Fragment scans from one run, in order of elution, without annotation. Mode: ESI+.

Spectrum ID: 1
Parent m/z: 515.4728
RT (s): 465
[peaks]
381.3008 (1000) 269.1167 (817) 512.8112 (817) 283.1806 (783) 304.8925 (767)
243.1295 (750) 513.2979 (750) 177.9753 (700) 380.8415 (700) 513.2573 (700)
$$$$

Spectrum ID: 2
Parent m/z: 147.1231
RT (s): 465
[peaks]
133.9586 (1000) 121.9657 (863) 105.9538 (755) 131.9622 (737) 144.9807 (651)
103.9528 (486) 123.9631 (343) 121.9893 (280) 132.0668 (280) 124.9674 (229)
$$$$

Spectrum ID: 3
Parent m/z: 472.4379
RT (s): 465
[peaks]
135.0010 (1000) 270.9836 (1000) 265.9535 (979) 299.1114 (894) 464.2973 (809)
470.4957 (809) 227.1509 (787) 429.2185 (745) 406.9510 (660) 237.0317 (596)
$$$$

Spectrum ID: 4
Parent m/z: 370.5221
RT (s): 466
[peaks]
368.4260 (1000) 145.1750 (126) 130.0810 (119) 355.0611 (114) 270.3127 (112)
283.2643 (112) 271.3139 (102) 329.2376 (100) 284.9949 (97) 209.1523 (95)
$$$$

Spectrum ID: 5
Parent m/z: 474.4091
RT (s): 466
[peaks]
471.3279 (1000) 472.3318 (885) 135.0033 (685) 336.9448 (438) 426.3338 (354)
271.1311 (346) 472.2797 (346) 429.2679 (292) 409.3186 (285) 238.9009 (269)
$$$$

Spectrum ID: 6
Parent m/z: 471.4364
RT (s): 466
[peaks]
469.3903 (1000) 468.4213 (616) 269.9819 (454) 366.9073 (430) 270.9832 (256)
303.0638 (256) 395.2951 (163) 162.0708 (58)
$$$$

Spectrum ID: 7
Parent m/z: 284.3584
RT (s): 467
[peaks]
242.2240 (1000) 223.2112 (944) 265.2559 (685) 242.9802 (537) 231.2198 (519)
140.1134 (241) 134.0661 (222)
$$$$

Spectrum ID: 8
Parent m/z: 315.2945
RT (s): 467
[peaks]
313.3651 (1000) 312.3614 (509) 175.1515 (365) 313.2210 (270) 313.6673 (145)
$$$$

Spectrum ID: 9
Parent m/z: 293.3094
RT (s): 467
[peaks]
160.1305 (1000) 291.1369 (610) 142.1272 (570) 291.1980 (540) 252.1491 (520)
208.0944 (510) 291.2217 (430) 98.0949 (420) 209.1184 (400) 220.7993 (400)
$$$$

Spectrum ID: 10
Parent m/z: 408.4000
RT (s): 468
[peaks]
250.1798 (1000) 221.1770 (782) 266.1721 (405) 178.1155 (282) 236.1628 (264)
192.1445 (255) 264.1971 (223) 376.1954 (214) 131.0856 (209) 135.0018 (205)
$$$$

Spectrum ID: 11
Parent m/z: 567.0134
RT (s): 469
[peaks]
430.9169 (1000) 431.9140 (553) 294.9362 (496) 563.9945 (433) 565.3355 (369)
564.3065 (362) 226.9538 (333) 362.9168 (326) 254.1690 (319) 265.9565 (312)
$$$$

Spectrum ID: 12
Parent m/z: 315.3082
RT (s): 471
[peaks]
313.3623 (1000) 214.1452 (523) 269.8792 (440) 245.0659 (432) 153.1224 (311)
118.9689 (303) 312.3722 (280) 313.2104 (273) 257.1946 (250) 267.2333 (205)
$$$$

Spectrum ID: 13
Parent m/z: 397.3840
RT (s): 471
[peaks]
374.2075 (1000) 354.2090 (950) 395.4323 (754) 295.1193 (721) 226.9499 (705)
395.3232 (656) 194.9291 (639) 331.1463 (606) 181.0220 (574) 288.1540 (557)
$$$$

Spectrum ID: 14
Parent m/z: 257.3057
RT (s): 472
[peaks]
219.2116 (1000) 135.1141 (789) 134.8829 (772) 139.1518 (772) 115.0732 (737)
139.1142 (737) 211.1276 (649) 109.0956 (561) 255.1880 (544) 215.1944 (403)
$$$$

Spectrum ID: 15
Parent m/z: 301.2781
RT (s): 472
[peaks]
125.0940 (1000) 186.8883 (917) 240.2370 (771) 285.2766 (563)
$$$$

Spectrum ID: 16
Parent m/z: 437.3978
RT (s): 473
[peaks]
377.2267 (1000) 239.1250 (927) 381.3224 (782) 255.8463 (727) 357.3510 (727)
313.2093 (673) 150.9975 (636) 435.2569 (636) 320.8541 (618) 357.1480 (618)
$$$$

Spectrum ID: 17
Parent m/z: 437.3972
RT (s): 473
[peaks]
372.2118 (1000) 435.2716 (950) 369.8854 (784) 319.8210 (750) 270.2202 (700)
303.2159 (700) 306.8925 (550) 426.3079 (550) 185.0106 (533) 302.2085 (533)
$$$$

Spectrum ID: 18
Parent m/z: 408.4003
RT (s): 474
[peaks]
250.1742 (1000) 221.1740 (810) 221.2013 (581) 236.1628 (571) 172.1179 (524)
202.9940 (514) 349.1836 (505) 289.1471 (448) 391.3290 (438) 406.4363 (438)
$$$$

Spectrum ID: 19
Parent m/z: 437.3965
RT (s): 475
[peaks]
143.0680 (1000) 195.0261 (800) 369.2318 (800) 435.8424 (738) 173.1455 (692)
331.2075 (692) 399.2687 (615) 400.3149 (600) 288.9208 (584) 184.9972 (569)
$$$$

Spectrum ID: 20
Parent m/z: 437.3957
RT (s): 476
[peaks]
435.2862 (1000) 367.1437 (981) 284.7963 (851) 435.2281 (834) 369.1976 (815)
430.2655 (778) 305.1561 (741) 397.8468 (741) 415.1999 (667) 308.9423 (574)
$$$$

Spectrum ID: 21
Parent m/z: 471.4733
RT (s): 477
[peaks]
223.0372 (1000) 226.9467 (852) 228.0841 (741) 431.1616 (741) 158.0084 (722)
413.2683 (630) 383.1625 (611) 200.9471 (537) 265.9661 (537) 469.3908 (519)
$$$$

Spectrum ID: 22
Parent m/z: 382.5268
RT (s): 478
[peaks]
380.4235 (1000) 187.2202 (350) 117.0882 (343) 243.9519 (322) 270.3193 (307)
380.2043 (307) 100.0715 (243) 158.1892 (236) 339.3571 (221) 377.9033 (221)
$$$$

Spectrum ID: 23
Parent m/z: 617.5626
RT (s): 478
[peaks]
615.4213 (1000) 614.3776 (671) 599.1604 (658) 205.1002 (570) 295.1873 (519)
614.3283 (519) 615.3298 (506) 331.0916 (494) 222.9925 (468) 335.2025 (443)
$$$$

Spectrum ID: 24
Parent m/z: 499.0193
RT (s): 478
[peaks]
362.9224 (1000) 497.3306 (720) 456.8456 (629) 496.8221 (608) 496.3149 (385)
294.9378 (329) 365.1334 (329) 497.3883 (329) 308.2118 (315) 475.4319 (315)
$$$$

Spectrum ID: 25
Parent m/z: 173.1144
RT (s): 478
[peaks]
171.0573 (1000) 171.0964 (895) 133.0888 (868)
$$$$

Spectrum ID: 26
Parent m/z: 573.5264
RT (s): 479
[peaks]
226.9466 (1000) 396.0392 (979) 367.2885 (917) 477.7209 (896) 168.9328 (854)
300.9823 (812) 165.0070 (688) 438.1883 (625) 473.2220 (604) 185.0731 (229)
$$$$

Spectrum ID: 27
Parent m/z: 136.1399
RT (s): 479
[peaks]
121.0885 (1000) 107.0726 (943) 120.0782 (614) 122.0924 (534) 134.0718 (489)
106.0598 (421) 118.0526 (421) 134.1191 (421) 108.0652 (352) 94.0620 (318)
$$$$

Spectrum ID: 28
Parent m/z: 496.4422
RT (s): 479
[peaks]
362.9203 (1000) 493.2481 (900) 270.9799 (784) 430.9117 (784) 460.2882 (784)
481.2804 (784) 293.1569 (750) 381.3264 (733) 494.5968 (733) 158.9621 (716)
$$$$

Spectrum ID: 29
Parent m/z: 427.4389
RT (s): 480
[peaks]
425.2810 (1000) 226.9507 (436) 260.9411 (325) 425.3395 (325) 294.9276 (308)
289.9160 (256) 295.1224 (205) 343.1981 (128) 281.1448 (111)
$$$$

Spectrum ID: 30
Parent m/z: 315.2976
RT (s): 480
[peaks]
313.2094 (1000) 313.3663 (879) 245.0595 (724) 299.3105 (724) 295.2079 (534)
312.8574 (259)
$$$$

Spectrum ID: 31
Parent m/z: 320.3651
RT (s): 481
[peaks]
281.2416 (1000) 172.9544 (682) 254.9021 (545)
$$$$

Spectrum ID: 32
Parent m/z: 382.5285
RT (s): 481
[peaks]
380.4217 (1000) 284.3298 (411) 158.9602 (403) 317.9207 (295) 302.2090 (287)
298.7807 (279) 183.0405 (271) 338.3390 (271) 272.3212 (225) 380.8681 (217)
$$$$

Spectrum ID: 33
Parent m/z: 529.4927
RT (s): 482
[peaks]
457.0623 (1000) 255.0545 (915) 231.0866 (796) 312.8784 (780) 216.9257 (763)
505.0049 (763) 526.8221 (695) 526.2880 (678) 400.1715 (661) 420.1604 (610)
$$$$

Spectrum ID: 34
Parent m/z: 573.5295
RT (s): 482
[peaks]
437.2516 (1000) 301.2135 (937) 434.8460 (921) 482.7654 (825) 381.0776 (777)
379.9210 (730) 265.9627 (698) 539.4924 (698) 439.0340 (666) 214.0779 (651)
$$$$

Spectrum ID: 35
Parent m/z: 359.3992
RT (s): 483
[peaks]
267.2647 (1000) 341.3058 (983) 268.2646 (410) 97.0982 (273) 342.3032 (246)
229.0311 (240) 249.2680 (240) 125.1271 (224) 183.1963 (224) 357.2198 (224)
$$$$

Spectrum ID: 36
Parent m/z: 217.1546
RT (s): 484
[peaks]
133.9208 (1000)
$$$$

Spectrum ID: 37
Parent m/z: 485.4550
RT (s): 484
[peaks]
288.9170 (1000) 382.3015 (877) 443.2792 (842) 141.0143 (824) 396.8307 (789)
359.2373 (719) 190.1223 (702) 323.2244 (649) 452.8095 (614) 483.3332 (596)
$$$$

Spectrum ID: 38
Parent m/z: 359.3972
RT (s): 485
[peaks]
341.3057 (1000) 267.2677 (627) 342.3110 (432) 109.1038 (224) 343.3156 (211)
285.2837 (182) 111.1185 (151) 343.3783 (151) 285.3224 (135) 95.0854 (122)
$$$$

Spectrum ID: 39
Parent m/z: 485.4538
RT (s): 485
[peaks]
249.1061 (1000) 483.3622 (981) 129.9853 (811) 442.1366 (811) 483.2186 (754)
443.2699 (736) 226.9510 (660) 479.2828 (660) 242.1123 (622) 323.2139 (622)
$$$$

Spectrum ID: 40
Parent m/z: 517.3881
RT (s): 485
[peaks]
381.2985 (1000) 515.3517 (655) 382.3004 (446) 483.3204 (392) 226.9434 (372)
453.3646 (318) 158.9550 (311) 162.9025 (311) 471.2628 (304) 275.2277 (297)
$$$$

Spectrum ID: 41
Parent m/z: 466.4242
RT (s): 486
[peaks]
401.9444 (1000) 404.2852 (951) 430.2814 (771) 226.9584 (688) 241.1504 (672)
358.1598 (656) 400.8960 (656) 177.1609 (607) 397.2671 (607) 393.2048 (574)
$$$$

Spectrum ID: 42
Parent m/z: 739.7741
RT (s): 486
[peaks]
381.2986 (1000) 382.3001 (298) 716.6113 (134) 704.5931 (122) 709.1052 (116)
155.1998 (111) 731.0317 (107) 737.7677 (105) 688.1962 (103) 249.7914 (100)
$$$$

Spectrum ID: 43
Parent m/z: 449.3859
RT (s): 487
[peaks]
381.2992 (1000) 382.3029 (260) 416.0839 (181) 207.0280 (138) 446.7762 (136)
433.3372 (124) 363.1704 (119) 416.2382 (113) 213.0690 (107) 447.1127 (107)
$$$$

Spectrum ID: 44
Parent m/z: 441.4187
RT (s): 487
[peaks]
421.3235 (1000) 285.2530 (873) 408.2880 (825) 272.1602 (810) 341.2546 (699)
387.1059 (635) 439.3802 (508) 139.0650 (492) 226.9466 (492) 381.2952 (476)
$$$$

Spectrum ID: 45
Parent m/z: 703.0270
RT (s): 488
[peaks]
226.9519 (1000) 566.8885 (746) 692.8442 (548) 430.9158 (524) 687.9145 (524)
127.1474 (484) 228.9502 (428) 680.4049 (428) 566.9700 (397) 635.3703 (397)
$$$$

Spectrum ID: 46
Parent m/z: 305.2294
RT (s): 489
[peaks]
303.1161 (1000) 303.1470 (882) 303.5628 (529)
$$$$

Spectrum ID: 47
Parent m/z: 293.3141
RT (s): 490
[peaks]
160.1327 (1000) 226.9518 (524) 102.0918 (468) 142.1224 (397) 291.1369 (357)
161.1324 (349) 179.0676 (333) 273.2215 (214) 140.1063 (175)
$$$$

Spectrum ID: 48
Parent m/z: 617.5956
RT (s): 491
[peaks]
381.3072 (1000) 472.3312 (891) 614.3708 (818) 453.7935 (800) 615.8289 (782)
615.4109 (746) 226.9498 (727) 545.3734 (691) 499.4053 (655) 241.1602 (600)
$$$$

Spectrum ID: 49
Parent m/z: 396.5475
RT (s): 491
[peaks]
310.9741 (1000) 394.2196 (1000) 393.7581 (811) 379.3206 (679) 271.0817 (623)
354.2889 (623) 297.0947 (585) 353.2934 (585) 394.4296 (547) 186.8993 (528)
$$$$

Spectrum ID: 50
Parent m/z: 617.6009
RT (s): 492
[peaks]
117.0861 (1000) 135.0032 (934) 121.0635 (866) 451.4187 (783) 369.9128 (767)
343.2129 (733) 529.2915 (733) 253.2847 (700) 422.8444 (650) 474.1142 (633)
$$$$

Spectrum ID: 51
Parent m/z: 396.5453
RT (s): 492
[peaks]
299.3588 (1000) 271.3109 (980) 286.0300 (940) 349.7755 (900) 394.7574 (900)
226.9467 (860) 172.2043 (820) 329.2516 (760) 373.1611 (740) 394.2358 (620)
$$$$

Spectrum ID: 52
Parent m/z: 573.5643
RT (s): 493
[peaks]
270.9767 (1000) 570.3392 (943) 222.1496 (773) 300.9893 (755) 392.8741 (698)
439.8602 (660) 369.8975 (623) 445.1714 (604) 528.2575 (585) 500.7755 (510)
$$$$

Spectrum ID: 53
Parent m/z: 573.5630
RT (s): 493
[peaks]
549.0027 (1000) 319.1349 (964) 362.9284 (875) 571.2604 (839) 541.3191 (607)
392.8854 (571) 570.3192 (554) 571.4173 (554) 563.3464 (482) 300.9890 (446)
$$$$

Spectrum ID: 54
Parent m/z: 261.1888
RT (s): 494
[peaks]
190.0648 (1000) 259.1122 (889) 261.1852 (889) 259.0753 (711)
$$$$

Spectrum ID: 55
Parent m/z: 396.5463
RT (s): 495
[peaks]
270.3130 (1000) 394.2095 (710) 162.9712 (600) 329.2489 (490) 352.7847 (450)
286.0702 (430) 298.3434 (420) 341.2950 (390) 353.2837 (380) 394.4390 (370)
$$$$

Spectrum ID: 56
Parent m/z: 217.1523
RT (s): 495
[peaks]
215.0864 (1000) 206.2444 (919) 90.9713 (459) 217.1514 (176)
$$$$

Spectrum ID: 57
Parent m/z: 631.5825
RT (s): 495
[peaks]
629.9323 (1000) 430.9073 (736) 623.7933 (691) 611.4910 (618) 629.4557 (609)
603.3902 (455) 628.4083 (437) 629.3199 (427) 625.5287 (418) 612.0521 (409)
$$$$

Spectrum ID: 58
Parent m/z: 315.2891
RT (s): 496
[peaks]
121.0635 (1000) 274.8914 (787) 313.3274 (738) 242.9677 (721) 312.3718 (721)
187.1250 (672) 245.1124 (607) 313.3658 (590) 107.0973 (574) 313.1812 (525)
$$$$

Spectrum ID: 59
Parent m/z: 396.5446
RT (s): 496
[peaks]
270.3123 (1000) 362.1931 (588) 394.2098 (553) 144.1721 (506) 271.3241 (506)
268.3079 (482) 347.2535 (447) 353.2709 (447) 262.9409 (412) 226.9497 (341)
$$$$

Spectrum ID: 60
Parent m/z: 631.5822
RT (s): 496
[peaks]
629.4387 (1000) 226.9505 (983) 629.9514 (822) 362.9249 (712) 623.9576 (669)
598.4074 (644) 235.2123 (500) 629.7111 (492) 623.8135 (466) 140.0876 (441)
$$$$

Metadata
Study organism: Homo sapiens
Instrument: maXis
Preparation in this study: Moist swabs (50% ethanol), extracted in ethanol-water (1:1); reverse-phase C18 LC, ESI positive, Bruker maXis Impact MS/MS.
Title: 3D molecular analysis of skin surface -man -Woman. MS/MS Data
